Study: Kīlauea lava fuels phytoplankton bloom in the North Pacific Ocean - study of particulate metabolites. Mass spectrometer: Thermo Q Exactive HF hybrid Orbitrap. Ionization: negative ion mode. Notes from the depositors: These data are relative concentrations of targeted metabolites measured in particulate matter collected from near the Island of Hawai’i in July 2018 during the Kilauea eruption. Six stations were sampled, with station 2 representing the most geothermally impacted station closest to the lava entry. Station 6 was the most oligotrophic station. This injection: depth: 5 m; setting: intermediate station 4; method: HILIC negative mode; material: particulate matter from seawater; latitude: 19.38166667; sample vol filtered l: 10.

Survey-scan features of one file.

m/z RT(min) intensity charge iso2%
159.8932 15.95 3.8e5 - -
319.8080 15.95 2.5e5 - -
321.8083 15.95 1.7e5 - -
236.8518 15.95 1.6e5 - -
324.8100 15.95 1.5e5 - -
306.8573 15.95 1.3e5 - -
235.8711 15.95 7.7e4 - -
236.8707 15.96 3.8e5 - -
239.8714 15.96 3.6e5 - -
242.8504 15.96 3.1e5 - -
398.8053 15.96 3.0e5 - -
61.0021 15.96 2.6e5 - -
214.0816 15.96 2.6e5 - -
240.8498 15.96 2.5e5 - -
244.8525 15.96 1.5e5 - -
311.8566 15.96 1.3e5 - -
227.7840 15.96 1.2e5 - -
111.0189 15.96 7.9e4 - -
160.8920 15.98 3.0e5 - -
320.8070 15.98 2.8e5 - -
316.8095 15.98 2.6e5 - -
312.8563 15.98 2.2e5 - -
239.8508 15.98 2.2e5 - -
161.8934 15.98 2.0e5 - -
337.7970 15.98 1.4e5 - -
238.8500 15.98 1.3e5 - -
349.8161 15.98 9.2e4 - -
283.6297 15.98 7.8e4 - -
218.9050 15.98 6.2e4 - -
114.9352 15.99 3.3e5 - -
158.8924 15.99 1.6e5 - -
395.8058 15.99 1.6e5 - -
334.7981 15.99 1.2e5 - -
315.8288 15.99 9.7e4 - -
60.9671 16.01 2.6e5 - -
396.8048 16.01 1.7e5 - -
309.8565 16.01 1.6e5 - -
340.7967 16.01 1.6e5 - -
164.8948 16.01 1.5e5 - -
397.8058 16.01 1.5e5 - -
